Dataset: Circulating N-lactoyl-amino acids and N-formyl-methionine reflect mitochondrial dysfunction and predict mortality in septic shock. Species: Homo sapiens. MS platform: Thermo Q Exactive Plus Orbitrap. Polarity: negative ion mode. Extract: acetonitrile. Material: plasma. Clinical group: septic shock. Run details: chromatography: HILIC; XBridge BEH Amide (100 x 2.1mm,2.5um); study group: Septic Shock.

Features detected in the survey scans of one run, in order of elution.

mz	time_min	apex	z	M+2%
364.961	11.36	8.1e4	-	-
380.935	11.36	5.4e4	-	-
191.107	11.36	3.1e4	-	-
178.973	11.38	6.2e5	-	-
191.011	11.38	8.0e4	-	-
77.016	11.38	4.9e4	-	-
314.905	11.42	3.8e4	-	-
91.030	11.47	1.5e5	-	-
122.025	11.47	6.2e4	-	-
175.946	11.49	3.5e4	-	-
78.959	11.51	4.7e5	-	-
191.011	11.58	8.3e4	-	-
176.936	11.68	5.3e4	-	-
91.030	11.71	1.5e5	-	-
92.035	11.73	7.9e5	-	-
174.947	11.73	6.1e5	-	-
78.959	11.73	4.8e5	-	-
276.895	11.73	4.2e4	-	-
254.913	11.75	4.0e4	-	-
122.025	11.77	6.0e4	-	-
336.887	11.84	3.4e4	-	-
91.030	11.90	1.5e5	-	-
191.013	11.92	8.0e4	-	-
246.950	11.92	7.5e4	-	-
256.950	11.99	6.6e4	-	-
78.959	12.01	4.5e5	-	-
191.011	12.01	8.6e4	-	-
91.030	12.03	1.3e5	-	-
119.035	12.05	6.3e5	-	-
174.947	12.08	6.1e5	-	-
194.946	12.12	1.1e5	-	-
91.030	12.25	1.2e5	-	-
312.891	12.27	6.7e4	-	-
252.924	12.31	2.3e5	-	-
91.030	12.42	1.3e5	-	-
330.902	12.51	6.3e4	1	-
143.916	12.64	1.1e5	-	-
91.030	12.66	1.3e5	-	-
234.914	12.68	1.3e5	-	-
91.030	12.73	1.2e5	-	-
173.957	12.97	4.8e5	-	-
91.030	13.08	1.2e5	-	-
172.950	13.08	3.5e4	-	-
91.030	13.17	1.1e5	-	-
105.047	13.17	4.6e4	-	-
173.957	13.30	5.6e5	-	-
91.030	13.30	1.2e5	-	-
351.869	13.30	3.3e4	-	-
191.011	13.34	4.6e4	-	-
173.957	13.41	5.5e5	-	-
191.011	13.52	5.1e4	-	-
91.030	13.54	1.2e5	-	-
191.013	13.54	4.3e4	-	-
135.030	13.60	9.3e4	-	-
174.947	13.63	4.8e5	-	-
273.891	13.63	1.5e5	-	-
255.880	13.63	5.0e4	-	-
116.929	13.65	9.3e5	-	-
173.957	13.69	5.8e5	-	-
236.971	13.91	4.1e4	-	-
173.957	13.95	7.1e5	-	-
172.950	13.95	5.1e4	-	-
234.976	14.04	1.6e5	-	-
467.141	14.09	7.6e4	1	-
293.176	14.11	4.2e5	1	-
370.869	14.11	1.1e5	-	-
364.889	14.11	5.9e4	-	-
130.061	14.11	3.7e4	-	-
141.020	14.15	3.6e4	-	-
91.030	14.17	3.2e5	-	-
265.148	14.19	1.8e5	-	-
220.971	14.19	1.5e5	-	-
199.170	14.19	8.6e4	-	-
311.169	14.22	2.1e5	-	-
227.202	14.22	1.1e5	-	-
241.217	14.22	7.6e4	-	-
297.153	14.22	6.9e4	-	-
297.243	14.22	4.7e4	-	-
299.259	14.22	4.6e4	-	-
271.228	14.22	4.3e4	-	-
246.958	14.22	4.1e4	-	-
325.184	14.24	2.3e5	-	-
120.057	14.24	1.2e5	-	-
281.249	14.24	1.0e5	-	-
339.200	14.24	9.6e4	-	-
116.025	14.24	7.9e4	-	-
222.968	14.24	6.4e4	-	-
269.249	14.24	5.0e4	-	-
268.901	14.24	3.3e4	-	-
91.030	14.26	4.5e5	-	-
304.928	14.26	2.0e5	-	-
106.041	14.26	1.8e5	-	-
118.041	14.26	1.7e5	-	-
352.213	14.26	1.4e5	1	-
130.041	14.26	1.2e5	-	-
344.006	14.26	8.7e4	-	-
144.057	14.26	8.3e4	-	-
132.057	14.26	8.2e4	-	-
235.122	14.26	5.8e4	-	-
181.052	14.26	4.2e4	-	-
221.155	14.26	4.0e4	-	-
117.046	14.26	3.7e4	-	-
227.005	14.28	7.2e5	1	-
244.961	14.28	1.6e5	-	-
142.041	14.28	9.7e4	-	-
228.004	14.28	6.4e4	-	-
350.861	14.28	4.9e4	-	-
156.057	14.28	4.4e4	-	-
292.192	14.28	3.9e4	-	-
173.957	14.30	8.9e5	-	-
122.025	14.30	7.6e4	-	-
293.945	14.30	4.8e4	-	-
305.927	14.30	4.2e4	-	-
233.978	14.32	1.1e5	1	-
229.002	14.35	4.8e4	-	-
105.047	14.35	3.2e4	-	-
292.946	14.39	3.2e5	-	-
285.989	14.39	1.2e5	-	-
391.289	14.39	1.1e5	1	-
226.951	14.39	5.9e4	-	-
233.924	14.41	1.7e5	1	-
174.962	14.41	1.4e5	-	-
168.981	14.41	9.1e4	-	-
172.950	14.41	7.1e4	-	-
214.969	14.41	4.5e4	-	-
330.990	14.41	3.9e4	-	-
294.943	14.41	3.4e4	-	-
181.009	14.43	3.9e5	-	-
91.030	14.43	3.7e5	-	-
167.983	14.43	1.2e5	-	-
306.925	14.43	3.2e4	-	-
174.955	14.45	6.1e5	-	-
257.016	14.45	1.1e5	-	-
262.955	14.45	7.1e4	-	-
358.946	14.45	3.8e4	-	-
302.948	14.45	3.3e4	-	-
246.981	14.48	1.6e5	-	-
328.984	14.48	4.1e4	-	-
286.974	14.50	4.2e4	-	-
234.922	14.52	1.2e5	-	-
164.012	14.52	4.5e4	-	-
189.089	14.52	4.0e4	-	-
172.952	14.54	7.4e4	-	-
74.025	14.54	5.5e4	-	-
329.030	14.61	6.1e4	-	-
172.964	14.63	5.8e4	-	-
136.936	14.63	4.6e4	-	-
268.998	14.65	3.7e4	-	-
316.927	14.65	3.2e4	-	-
293.891	14.67	6.7e4	-	-
313.053	14.69	8.4e4	1	-
334.938	14.71	9.3e4	1	-
287.911	14.71	5.0e4	-	-
316.982	14.71	4.5e4	-	-
348.935	14.73	7.4e4	1	-
374.328	14.73	7.0e4	-	-
184.994	14.73	6.1e4	-	-
381.977	14.73	5.4e4	-	-
294.888	14.73	5.3e4	-	-
396.865	14.73	5.1e4	-	-
414.876	14.73	4.3e4	-	-
474.842	14.73	3.6e4	-	-
371.868	14.73	3.2e4	-	-
315.042	14.76	8.0e5	1	2
310.902	14.76	5.3e5	-	-
292.892	14.76	3.6e5	-	-
254.961	14.76	3.5e5	-	-
312.899	14.76	7.2e4	-	-
256.961	14.78	2.4e5	-	-
197.994	14.78	1.4e5	1	-
311.902	14.78	1.2e5	1	-
155.947	14.84	1.3e5	1	-
175.954	14.84	3.7e4	-	-
156.944	14.89	9.0e4	-	-
255.960	14.89	4.0e4	-	-
338.964	14.89	3.1e4	-	-
248.987	14.91	1.0e5	-	-
198.991	14.93	1.1e5	-	-
336.964	14.93	7.3e4	-	-
167.021	14.93	5.7e4	-	-
196.984	14.93	4.2e4	-	-
288.909	14.95	1.5e5	-	-
286.912	14.97	3.3e5	-	-
418.902	14.97	1.4e5	1	18
74.025	14.97	6.0e4	-	-
270.935	14.97	5.7e4	-	-
440.885	14.97	5.0e4	-	-
278.997	14.99	5.4e4	-	-
417.905	14.99	3.7e4	-	-
257.960	14.99	3.6e4	-	-
341.923	15.04	3.5e4	-	-
276.943	15.06	6.2e4	-	-
74.025	15.17	7.3e4	-	-
